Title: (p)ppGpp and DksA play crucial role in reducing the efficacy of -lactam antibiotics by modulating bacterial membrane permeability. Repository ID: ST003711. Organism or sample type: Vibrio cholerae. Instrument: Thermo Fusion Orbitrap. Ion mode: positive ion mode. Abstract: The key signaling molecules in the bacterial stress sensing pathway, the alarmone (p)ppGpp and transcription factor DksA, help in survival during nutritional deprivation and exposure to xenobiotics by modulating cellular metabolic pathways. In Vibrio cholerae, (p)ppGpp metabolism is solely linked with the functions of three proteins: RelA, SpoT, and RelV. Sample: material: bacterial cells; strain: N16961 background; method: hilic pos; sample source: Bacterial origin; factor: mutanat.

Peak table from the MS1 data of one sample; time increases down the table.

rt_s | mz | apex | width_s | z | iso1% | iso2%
780 | 408.7229 | 7.5e3 | 48 | - | - | -
780 | 200.1839 | 5.3e3 | 32 | - | - | -
780 | 104.0788 | 5.2e3 | 48 | - | - | -
780 | 315.2122 | 4.9e3 | 55 | - | - | -
782 | 371.1014 | 5.0e3 | 23 | - | - | -
784 | 199.1693 | 3.0e4 | 177 | - | - | -
784 | 450.7206 | 5.4e3 | 94 | - | - | -
786 | 340.6856 | 5.6e3 | 85 | - | - | -
787 | 350.8959 | 5.0e3 | 46 | - | - | -
787 | 200.8939 | 4.7e3 | 48 | - | - | -
789 | 306.2720 | 6.4e3 | 27 | - | - | -
789 | 584.6092 | 5.4e3 | 262 | - | - | -
789 | 286.7765 | 5.4e3 | 151 | - | - | -
789 | 684.5651 | 4.8e3 | 9 | - | - | -
791 | 166.0517 | 6.1e3 | 131 | - | - | -
791 | 269.2476 | 5.6e3 | 85 | - | - | -
791 | 392.6577 | 5.2e3 | 215 | - | - | -
793 | 199.2056 | 1.1e4 | 708 | - | - | -
793 | 263.2491 | 1.0e4 | 13 | - | - | -
793 | 214.8499 | 4.9e3 | 62 | - | - | -
793 | 280.9497 | 4.9e3 | 117 | - | - | -
793 | 169.1224 | 4.7e3 | 222 | - | - | -
794 | 194.1176 | 3.2e4 | 186 | - | - | -
796 | 99.0554 | 4.6e3 | 27 | - | - | -
798 | 203.0811 | 2.1e4 | 16 | - | - | -
798 | 203.0855 | 1.8e4 | 64 | - | - | -
798 | 195.1227 | 8.2e3 | 18 | - | - | -
802 | 282.2793 | 6.3e3 | 261 | - | - | -
804 | 276.2533 | 8.7e3 | 14 | - | - | -
804 | 537.1658 | 7.2e3 | 154 | - | - | -
804 | 144.1020 | 4.6e3 | 13 | - | - | -
807 | 195.1225 | 7.0e3 | 9 | - | - | -
807 | 294.2915 | 5.0e3 | 41 | - | - | -
811 | 328.7357 | 5.0e3 | 64 | - | - | -
811 | 288.7819 | 4.9e3 | 108 | - | - | -
812 | 406.7436 | 5.4e3 | 114 | - | - | -
812 | 374.7438 | 5.3e3 | 53 | - | - | -
812 | 351.3299 | 5.2e3 | 188 | - | - | -
814 | 195.1225 | 7.5e3 | 14 | - | - | -
816 | 392.6577 | 5.8e3 | 74 | - | - | -
818 | 368.8621 | 6.0e3 | 78 | - | - | -
818 | 306.2721 | 4.9e3 | 25 | - | - | -
818 | 87.0442 | 4.9e3 | 73 | - | - | -
821 | 175.1329 | 1.2e4 | 78 | - | - | -
821 | 263.2494 | 9.5e3 | 76 | - | - | -
821 | 572.6773 | 5.3e3 | 119 | - | - | -
821 | 468.5818 | 5.0e3 | 18 | - | - | -
821 | 188.1281 | 4.9e3 | 35 | - | - | -
823 | 110.0601 | 4.7e3 | 21 | - | - | -
825 | 98.0714 | 4.7e3 | 71 | - | - | -
828 | 312.7616 | 4.9e3 | 50 | - | - | -
830 | 236.8315 | 4.5e3 | 51 | - | - | -
834 | 195.1227 | 8.2e3 | 16 | - | - | -
834 | 126.0550 | 4.6e3 | 28 | - | - | -
835 | 484.5560 | 5.1e3 | 62 | - | - | -
841 | 306.2721 | 4.6e3 | 89 | - | - | -
844 | 246.7897 | 5.0e3 | 289 | - | - | -
844 | 188.1281 | 4.9e3 | 35 | - | - | -
846 | 276.8317 | 6.6e3 | 41 | - | - | -
846 | 169.0374 | 5.0e3 | 115 | - | - | -
846 | 284.8054 | 4.6e3 | 34 | - | - | -
848 | 386.6939 | 5.7e3 | 99 | - | - | -
850 | 195.1228 | 9.6e3 | 21 | - | - | -
851 | 538.1627 | 5.3e3 | 64 | - | - | -
853 | 280.2758 | 5.0e3 | 44 | - | - | -
853 | 508.6792 | 4.7e3 | 32 | - | - | -
855 | 170.1288 | 5.4e3 | 236 | - | - | -
855 | 684.5650 | 4.8e3 | 11 | - | - | -
855 | 137.1074 | 4.7e3 | 35 | - | - | -
857 | 103.0755 | 6.6e4 | 302 | - | - | -
857 | 142.0350 | 1.8e4 | 275 | - | - | -
858 | 558.5854 | 5.0e3 | 7 | - | - | -
858 | 392.2878 | 4.7e3 | 73 | - | - | -
862 | 167.0485 | 6.5e3 | 66 | - | - | -
862 | 219.1744 | 4.7e3 | 107 | - | - | -
864 | 195.1225 | 8.5e3 | 12 | - | - | -
864 | 350.8959 | 5.7e3 | 55 | - | - | -
864 | 611.1848 | 5.4e3 | 146 | - | - | -
864 | 374.7438 | 5.0e3 | 60 | - | - | -
866 | 200.1281 | 5.2e3 | 208 | - | - | -
866 | 116.9860 | 4.6e3 | 50 | - | - | -
869 | 294.9294 | 2.3e4 | 470 | - | - | -
869 | 99.1170 | 9.8e3 | 388 | - | - | -
869 | 596.7035 | 4.7e3 | 28 | - | - | -
869 | 284.8053 | 4.5e3 | 14 | - | - | -
871 | 252.9189 | 5.2e3 | 374 | - | - | -
873 | 294.2915 | 4.7e3 | 30 | - | - | -
874 | 278.9519 | 1.7e4 | 405 | - | - | -
876 | 137.0459 | 5.7e3 | 51 | - | - | -
878 | 345.0871 | 5.7e3 | 21 | - | - | -
878 | 460.6264 | 5.6e3 | 50 | - | - | -
878 | 510.6769 | 4.8e3 | 14 | - | - | -
878 | 610.6335 | 4.7e3 | 11 | - | - | -
880 | 94.9297 | 4.6e4 | 264 | - | - | -
880 | 195.1228 | 9.6e3 | 30 | - | - | -
880 | 164.1363 | 8.2e3 | 57 | - | - | -
881 | 484.0762 | 5.2e3 | 78 | - | - | -
883 | 611.1850 | 4.8e3 | 21 | - | - | -
885 | 276.2534 | 8.3e3 | 14 | - | - | -
885 | 392.6577 | 5.0e3 | 172 | - | - | -
885 | 270.8105 | 5.0e3 | 43 | - | - | -
887 | 165.0509 | 3.4e4 | 569 | - | - | -
887 | 266.8392 | 4.9e3 | 122 | - | - | -
887 | 182.0318 | 4.8e3 | 39 | - | - | -
890 | 262.9780 | 7.9e3 | 126 | - | - | -
890 | 268.1041 | 6.0e3 | 284 | - | - | -
890 | 204.2264 | 4.7e3 | 124 | - | - | -
892 | 468.5818 | 5.5e3 | 119 | - | - | -
892 | 296.9276 | 5.1e3 | 12 | - | - | -
892 | 102.0551 | 5.0e3 | 87 | - | - | -
892 | 484.5561 | 4.7e3 | 57 | - | - | -
894 | 98.0602 | 4.6e3 | 46 | - | - | -
896 | 264.2534 | 1.6e4 | 738 | - | - | -
896 | 328.7356 | 5.9e3 | 16 | - | - | -
896 | 176.0927 | 4.6e3 | 20 | - | - | -
899 | 394.3469 | 6.6e3 | 224 | - | - | -
899 | 137.1074 | 4.7e3 | 97 | - | - | -
901 | 125.1074 | 4.6e3 | 87 | - | - | -
903 | 366.7250 | 5.0e3 | 19 | - | - | -
903 | 104.0788 | 4.9e3 | 138 | - | - | -
906 | 175.1635 | 1.8e4 | 206 | - | - | -
910 | 139.0503 | 1.0e4 | 120 | - | - | -
910 | 562.6274 | 4.9e3 | 57 | - | - | -
910 | 183.1380 | 4.6e3 | 25 | - | - | -
912 | 141.0659 | 4.8e3 | 50 | - | - | -
912 | 284.7795 | 4.6e3 | 35 | - | - | -
913 | 141.0053 | 5.6e3 | 76 | - | - | -
917 | 584.6091 | 4.6e3 | 122 | - | - | -
919 | 334.3034 | 8.0e3 | 43 | - | - | -
924 | 368.7224 | 5.2e3 | 128 | - | - | -
926 | 79.0214 | 2.3e4 | 146 | - | - | -
926 | 263.2493 | 9.9e3 | 21 | - | - | -
926 | 183.1016 | 5.7e3 | 126 | - | - | -
926 | 570.6796 | 4.8e3 | 25 | - | - | -
928 | 98.0714 | 4.9e3 | 16 | - | - | -
929 | 196.9524 | 1.4e4 | 456 | - | - | -
936 | 368.8621 | 6.5e3 | 250 | - | - | -
936 | 448.1169 | 5.6e3 | 74 | - | - | -
938 | 136.0757 | 7.9e3 | 43 | - | - | -
938 | 190.1074 | 4.9e3 | 34 | - | - | -
940 | 610.6332 | 5.9e3 | 35 | - | - | -
940 | 388.7201 | 5.6e3 | 415 | - | - | -
942 | 118.0864 | 1.6e4 | 628 | - | - | -
942 | 173.1172 | 4.9e3 | 73 | - | - | -
942 | 109.1013 | 4.6e3 | 82 | - | - | -
944 | 201.0264 | 6.9e3 | 236 | - | - | -
945 | 183.0615 | 1.5e4 | 442 | - | - | -
945 | 310.8203 | 5.1e3 | 73 | - | - | -
945 | 376.9288 | 5.0e3 | 175 | - | - | -
945 | 350.8959 | 4.6e3 | 74 | - | - | -
947 | 184.0455 | 2.8e4 | 229 | - | - | -
947 | 235.1905 | 5.0e3 | 62 | - | - | -
954 | 195.1228 | 9.5e3 | 23 | - | - | -
956 | 274.2458 | 6.4e3 | 19 | - | - | -
956 | 280.2758 | 5.4e3 | 48 | - | - | -
958 | 358.9801 | 4.8e3 | 58 | - | - | -
958 | 185.0463 | 4.7e3 | 121 | - | - | -
959 | 289.2374 | 8.9e3 | 20 | - | - | -
961 | 199.0390 | 1.3e4 | 435 | - | - | -
965 | 326.8514 | 5.5e3 | 41 | - | - | -
965 | 104.0788 | 4.9e3 | 110 | - | - | -
965 | 173.0921 | 4.8e3 | 19 | - | - | -
967 | 83.0857 | 6.4e3 | 152 | - | - | -
968 | 278.9556 | 8.3e3 | 159 | - | - | -
968 | 248.2302 | 4.9e3 | 46 | - | - | -
972 | 263.2493 | 7.7e3 | 46 | - | - | -
972 | 248.7815 | 4.6e3 | 69 | - | - | -
974 | 142.0350 | 1.6e4 | 197 | - | - | -
975 | 562.6274 | 4.8e3 | 62 | - | - | -
979 | 123.0554 | 4.1e4 | 557 | - | - | -
979 | 195.1227 | 8.7e3 | 9 | - | - | -
979 | 355.0115 | 5.3e3 | 87 | - | - | -
979 | 466.1487 | 5.3e3 | 73 | - | - | -
982 | 227.1754 | 4.8e3 | 99 | - | - | -
982 | 468.5818 | 4.6e3 | 37 | - | - | -
988 | 277.2653 | 2.2e4 | 222 | - | - | -
988 | 345.0871 | 6.9e3 | 124 | - | - | -
993 | 293.2880 | 4.9e4 | 779 | - | - | -
993 | 276.2533 | 8.1e3 | 12 | - | - | -
993 | 137.0459 | 5.2e3 | 209 | - | - | -
995 | 195.1228 | 1.1e4 | 16 | - | - | -
997 | 115.0885 | 4.9e3 | 74 | - | - | -
997 | 243.2319 | 4.6e3 | 177 | - | - | -
998 | 420.3191 | 3.4e4 | 662 | - | - | -
1000 | 167.1067 | 6.7e3 | 120 | - | - | -
1000 | 169.0374 | 5.2e3 | 28 | - | - | -
1000 | 236.1129 | 4.6e3 | 89 | - | - | -
1002 | 263.2493 | 8.8e3 | 28 | - | - | -
1002 | 256.1908 | 5.0e3 | 19 | - | - | -
1002 | 215.2230 | 4.7e3 | 57 | - | - | -
1004 | 272.2584 | 4.9e3 | 165 | - | - | -
1004 | 218.9432 | 4.9e3 | 48 | - | - | -
1006 | 139.1482 | 1.2e4 | 749 | - | - | -
1007 | 484.6529 | 5.3e3 | 176 | - | - | -
1009 | 125.1074 | 5.3e3 | 34 | - | - | -
1009 | 235.1905 | 4.7e3 | 74 | - | - | -
1013 | 156.0768 | 1.2e4 | 206 | - | - | -
1013 | 183.1380 | 4.7e3 | 186 | - | - | -
1013 | 217.0496 | 4.6e3 | 62 | - | - | -
1018 | 484.5559 | 5.4e3 | 34 | - | - | -
1018 | 225.1849 | 5.1e3 | 19 | - | - | -
1020 | 334.8646 | 5.9e3 | 82 | - | - | -
1020 | 310.8202 | 5.0e3 | 41 | - | - | -
1023 | 141.1638 | 1.8e4 | 749 | - | - | -
1025 | 200.0230 | 6.7e4 | 488 | - | - | -
1025 | 195.1228 | 1.1e4 | 30 | - | - | -
1025 | 177.0546 | 4.8e3 | 11 | - | - | -
1027 | 466.1488 | 6.7e3 | 34 | - | - | -
1027 | 186.0431 | 5.2e3 | 181 | - | - | -
1027 | 286.7766 | 4.7e3 | 18 | - | - | -
1029 | 158.0125 | 5.0e4 | 523 | - | - | -
1029 | 219.1744 | 5.8e3 | 115 | - | - | -
1029 | 144.1020 | 5.0e3 | 35 | - | - | -
1032 | 287.2217 | 6.0e4 | 367 | - | - | -
1032 | 297.1688 | 3.0e4 | 66 | - | - | -
1032 | 123.0846 | 5.1e3 | 35 | - | - | -
1034 | 218.0336 | 1.5e4 | 225 | - | - | -
1034 | 239.2006 | 4.8e3 | 76 | - | - | -
1034 | 188.1281 | 4.6e3 | 97 | - | - | -
1036 | 484.0761 | 6.1e3 | 209 | - | - | -
1036 | 166.0518 | 5.0e3 | 48 | - | - | -
1037 | 259.2129 | 1.8e4 | 60 | - | - | -
1037 | 241.2162 | 9.4e3 | 115 | - | - | -
1037 | 160.0455 | 7.1e3 | 270 | - | - | -
1039 | 197.1536 | 7.4e3 | 254 | - | - | -
1039 | 269.2476 | 6.1e3 | 364 | - | - | -
1039 | 294.2914 | 4.8e3 | 124 | - | - | -
1041 | 110.0601 | 4.6e3 | 11 | - | - | -
1043 | 195.1227 | 7.7e3 | 21 | - | - | -
1043 | 127.1118 | 6.4e3 | 178 | - | - | -
1045 | 211.1693 | 4.9e3 | 151 | - | - | -
1045 | 239.1489 | 4.6e3 | 34 | - | - | -
1046 | 283.2632 | 7.7e3 | 14 | - | - | -
1046 | 153.0911 | 5.6e3 | 268 | - | - | -
1046 | 274.2459 | 5.5e3 | 32 | - | - | -
1046 | 95.0857 | 4.9e3 | 69 | - | - | -
1046 | 144.0656 | 4.7e3 | 139 | - | - | -
1050 | 85.1013 | 2.4e4 | 747 | - | - | -
1050 | 107.0704 | 1.9e4 | 685 | - | - | -
1052 | 133.0860 | 9.7e3 | 330 | - | - | -
1052 | 200.1281 | 6.3e3 | 240 | - | - | -
1052 | 253.2163 | 6.1e3 | 140 | - | - | -
1052 | 177.0546 | 5.3e3 | 37 | - | - | -
1055 | 116.0166 | 1.1e4 | 346 | - | - | -
1055 | 202.0561 | 7.1e3 | 231 | - | - | -
1055 | 159.1016 | 5.2e3 | 18 | - | - | -
1055 | 280.2758 | 4.7e3 | 14 | - | - | -
1057 | 157.0860 | 5.2e3 | 105 | - | - | -
1057 | 174.1125 | 5.2e3 | 241 | - | - | -
1059 | 248.7814 | 4.8e3 | 25 | - | - | -
1059 | 171.1016 | 4.7e3 | 34 | - | - | -
1060 | 209.1536 | 6.2e3 | 234 | - | - | -
1062 | 94.9297 | 4.6e4 | 78 | - | - | -
1062 | 104.0707 | 9.1e3 | 259 | - | - | -
1062 | 195.1226 | 8.1e3 | 11 | - | - | -
1062 | 306.2640 | 6.1e3 | 174 | - | - | -
1062 | 87.0442 | 5.4e3 | 241 | - | - | -
1062 | 223.1693 | 4.6e3 | 69 | - | - | -
1066 | 276.2533 | 7.8e3 | 44 | - | - | -
1066 | 113.0598 | 6.2e3 | 19 | - | - | -
1066 | 352.7619 | 5.0e3 | 165 | - | - | -
1066 | 484.5559 | 4.9e3 | 92 | - | - | -
1068 | 200.1726 | 9.8e3 | 119 | - | - | -
1069 | 136.0216 | 2.6e4 | 362 | - | - | -
1069 | 213.1849 | 8.4e3 | 114 | - | - | -
1069 | 429.0889 | 7.6e3 | 126 | - | - | -
1071 | 207.1744 | 8.6e3 | 91 | - | - | -
1071 | 151.1118 | 7.3e3 | 153 | - | - | -
1075 | 408.6262 | 4.9e3 | 60 | - | - | -
1076 | 158.9965 | 1.1e4 | 227 | - | - | -
1076 | 217.2163 | 7.4e3 | 110 | - | - | -
1078 | 171.1380 | 1.4e4 | 268 | - | - | -
1078 | 81.0700 | 1.0e4 | 255 | - | - | -
1078 | 155.1067 | 7.3e3 | 112 | - | - | -
1078 | 402.6680 | 6.3e3 | 48 | - | - | -
1078 | 173.1173 | 5.6e3 | 116 | - | - | -
1078 | 108.0809 | 4.7e3 | 16 | - | - | -
1078 | 187.1329 | 4.6e3 | 34 | - | - | -
1080 | 305.2516 | 2.1e4 | 259 | - | - | -
1080 | 176.0230 | 1.2e4 | 213 | - | - | -
1080 | 185.1536 | 9.6e3 | 209 | - | - | -
1080 | 195.1228 | 8.7e3 | 21 | - | - | -
1080 | 118.0686 | 7.0e3 | 75 | - | - | -
1082 | 136.0757 | 7.4e3 | 50 | - | - | -
1085 | 140.1152 | 1.1e4 | 218 | - | - | -
1085 | 226.1591 | 7.9e3 | 57 | - | - | -
1085 | 195.0877 | 4.7e3 | 83 | - | - | -
1087 | 137.1326 | 2.8e4 | 305 | - | - | -
1089 | 175.1329 | 8.7e3 | 46 | - | - | -
1089 | 141.0911 | 6.1e3 | 151 | - | - | -
1089 | 157.1336 | 4.9e3 | 92 | - | - | -
1091 | 256.1908 | 6.1e3 | 123 | - | - | -
1091 | 332.8110 | 5.3e3 | 71 | - | - | -
1092 | 75.0554 | 8.1e3 | 126 | - | - | -
1092 | 187.1329 | 4.7e3 | 59 | - | - | -
1094 | 448.1171 | 6.1e3 | 59 | - | - | -
1096 | 153.1274 | 1.8e4 | 254 | - | - | -
1096 | 138.9384 | 6.7e3 | 62 | - | - | -
1096 | 235.1904 | 4.7e3 | 16 | - | - | -
1098 | 111.1169 | 1.8e4 | 321 | - | - | -
1098 | 288.2250 | 1.3e4 | 261 | - | - | -
1098 | 86.0602 | 5.6e3 | 208 | - | - | -
1098 | 217.0496 | 5.5e3 | 92 | - | - | -
1098 | 362.7145 | 5.0e3 | 35 | - | - | -
1098 | 310.8203 | 4.7e3 | 87 | - | - | -
1099 | 199.1693 | 6.1e4 | 312 | - | - | -
1099 | 71.0857 | 1.5e4 | 775 | - | - | -
1099 | 371.1013 | 1.3e4 | 160 | - | - | -
1099 | 255.2319 | 1.2e4 | 236 | - | - | -
1099 | 139.0754 | 1.2e4 | 238 | - | - | -
1099 | 227.2006 | 7.9e3 | 36 | - | - | -
1099 | 123.1169 | 5.4e3 | 112 | - | - | -
1099 | 408.7229 | 4.6e3 | 30 | - | - | -
1101 | 143.1067 | 1.1e4 | 165 | - | - | -
1101 | 180.1594 | 1.0e4 | 372 | - | - | -
1101 | 127.0754 | 5.6e3 | 186 | - | - | -
1101 | 611.1847 | 5.6e3 | 19 | - | - | -
1103 | 73.0649 | 8.7e3 | 231 | - | - | -
1103 | 570.6798 | 4.9e3 | 46 | - | - | -
1103 | 374.6861 | 4.9e3 | 76 | - | - | -
1105 | 115.0755 | 1.1e4 | 179 | - | - | -
1105 | 159.1128 | 9.8e3 | 257 | - | - | -
1105 | 75.0918 | 6.2e3 | 112 | - | - | -
1107 | 124.0394 | 3.8e4 | 435 | - | - | -
1107 | 98.9755 | 1.4e4 | 417 | - | - | -
1107 | 195.1226 | 1.0e4 | 11 | - | - | -
1107 | 115.0885 | 5.4e3 | 140 | - | - | -
1107 | 392.2878 | 5.3e3 | 153 | - | - | -
1107 | 128.1071 | 4.6e3 | 57 | - | - | -
1108 | 211.1693 | 5.6e3 | 101 | - | - | -
1108 | 113.0598 | 4.9e3 | 27 | - | - | -
1110 | 177.0071 | 1.8e4 | 224 | - | - | -
1110 | 109.0761 | 1.4e4 | 341 | - | - | -
1110 | 421.3223 | 6.5e3 | 71 | - | - | -
1110 | 114.0663 | 5.7e3 | 426 | - | - | -
1110 | 195.9771 | 4.9e3 | 76 | - | - | -
1112 | 234.2428 | 1.2e4 | 135 | - | - | -
1112 | 183.1016 | 7.3e3 | 149 | - | - | -
1112 | 268.1041 | 5.9e3 | 101 | - | - | -
1112 | 116.9860 | 5.8e3 | 193 | - | - | -
1112 | 188.1281 | 5.2e3 | 82 | - | - | -
1112 | 376.9289 | 4.6e3 | 27 | - | - | -
1114 | 466.1397 | 2.2e4 | 232 | 1 | 22 | -
1114 | 483.0760 | 1.6e4 | 326 | - | - | -
1114 | 195.1227 | 1.1e4 | 12 | - | - | -
1114 | 263.2494 | 9.6e3 | 85 | - | - | -
1114 | 203.0811 | 6.6e3 | 53 | - | - | -
1115 | 392.6578 | 4.7e3 | 92 | - | - | -
1115 | 376.7880 | 4.7e3 | 41 | - | - | -
1119 | 315.2122 | 4.6e3 | 30 | - | - | -
1121 | 234.1337 | 8.7e3 | 330 | - | - | -
1121 | 138.9195 | 6.4e3 | 213 | - | - | -
1121 | 280.9498 | 5.5e3 | 307 | - | - | -
1121 | 127.0867 | 5.4e3 | 48 | - | - | -
1123 | 286.7766 | 5.3e3 | 76 | - | - | -
1123 | 253.1799 | 4.7e3 | 199 | - | - | -
1124 | 79.0214 | 3.4e4 | 204 | - | - | -
1124 | 132.0656 | 8.6e3 | 105 | - | - | -
1126 | 152.1282 | 1.0e4 | 268 | - | - | -
1126 | 111.0806 | 7.9e3 | 80 | - | - | -
1126 | 469.2772 | 7.5e3 | 121 | - | - | -
1126 | 125.0710 | 7.3e3 | 135 | - | - | -
1126 | 169.1223 | 7.3e3 | 139 | - | - | -
1126 | 84.0445 | 6.1e3 | 69 | - | - | -
1126 | 236.1129 | 5.3e3 | 92 | - | - | -
1126 | 185.0464 | 4.8e3 | 55 | - | - | -
1126 | 171.1016 | 4.8e3 | 75 | - | - | -
1128 | 269.2112 | 8.1e3 | 146 | - | - | -
1128 | 185.1173 | 6.2e3 | 78 | - | - | -
1130 | 175.1329 | 8.0e3 | 68 | - | - | -
1132 | 149.0234 | 5.1e4 | 642 | - | - | -
1132 | 136.0758 | 8.8e3 | 43 | - | - | -
1133 | 219.0176 | 1.0e4 | 213 | - | - | -
1133 | 126.0550 | 5.4e3 | 66 | - | - | -
1133 | 109.1013 | 5.3e3 | 62 | - | - | -
1133 | 199.1329 | 4.9e3 | 53 | - | - | -
1135 | 221.1536 | 8.4e3 | 197 | - | - | -
1135 | 104.0788 | 5.4e3 | 52 | - | - | -
1135 | 280.2759 | 5.2e3 | 91 | - | - | -
1135 | 289.1412 | 4.7e3 | 66 | - | - | -
1135 | 185.0921 | 4.6e3 | 61 | - | - | -
1135 | 200.1839 | 4.5e3 | 50 | - | - | -
1139 | 298.2207 | 5.5e3 | 73 | - | - | -
1139 | 466.1489 | 5.1e3 | 23 | - | - | -
1139 | 485.0735 | 5.0e3 | 131 | - | - | -
1139 | 206.0893 | 4.7e3 | 11 | - | - | -
1140 | 215.1642 | 7.4e3 | 41 | - | - | -
1140 | 170.1176 | 6.2e3 | 76 | - | - | -
1140 | 113.0711 | 5.6e3 | 78 | - | - | -
1140 | 167.0485 | 4.7e3 | 23 | - | - | -
1140 | 158.0812 | 4.6e3 | 23 | - | - | -
1142 | 163.1329 | 6.9e4 | 747 | - | - | -
1142 | 123.0554 | 4.2e4 | 179 | 1 | 12 | -
1142 | 402.6680 | 5.7e3 | 62 | - | - | -
1144 | 217.1071 | 1.9e4 | 609 | - | - | -
1144 | 318.8428 | 7.2e3 | 78 | - | - | -
1144 | 309.2466 | 7.0e3 | 211 | - | - | -
1144 | 372.7463 | 5.5e3 | 100 | - | - | -
1144 | 162.0761 | 5.5e3 | 206 | - | - | -
1144 | 584.6092 | 5.3e3 | 43 | - | - | -
